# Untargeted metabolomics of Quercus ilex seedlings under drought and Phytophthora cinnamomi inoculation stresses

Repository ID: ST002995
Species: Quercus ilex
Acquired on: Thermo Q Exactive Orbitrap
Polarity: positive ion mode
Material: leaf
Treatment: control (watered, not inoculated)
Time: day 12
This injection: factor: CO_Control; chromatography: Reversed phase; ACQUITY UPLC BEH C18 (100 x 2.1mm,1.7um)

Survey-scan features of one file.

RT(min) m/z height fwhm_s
6.59 407.7919 1.3e8 3
6.59 415.7739 4.2e7 4
6.59 418.7824 2.1e7 4
6.66 487.2141 2.1e7 3
6.68 250.0774 1.4e7 3
6.69 478.2274 4.5e7 3
6.70 483.1831 1.3e8 4
6.70 231.1351 2.8e8 3
6.70 191.1426 2.6e8 3
6.70 133.1009 1.9e8 3
6.70 137.0958 9.9e7 3
6.70 149.1322 2.7e7 3
6.71 135.0801 1.7e7 3
6.71 121.1009 1.3e7 6
6.75 116.9856 3.2e7 13
6.75 151.1114 2.2e7 3
6.76 209.1532 3.3e8 3
6.77 207.1376 1.4e7 3
6.78 233.1507 2.0e7 3
6.79 211.1688 1.9e7 4
6.80 485.1986 2.5e7 3
6.81 463.2163 1.4e7 3
6.82 472.3159 1.7e7 3
6.83 453.3428 3.0e8 3
6.83 927.6599 6.2e7 3
6.83 464.3338 5.1e7 3
6.83 905.6778 1.8e7 3
6.84 475.3245 2.5e7 5
6.84 207.0988 1.8e7 3
6.84 167.1063 1.3e7 9
6.85 213.1845 2.2e7 3
6.85 177.1634 1.7e7 3
6.88 593.2556 1.5e7 3
6.90 497.1985 4.9e7 3
6.90 492.2429 2.7e7 3
6.92 311.1484 2.2e7 10
6.92 455.1882 7.5e7 3
6.92 433.2060 1.4e7 3
6.93 203.1039 1.6e7 3
6.93 181.1219 3.3e7 3
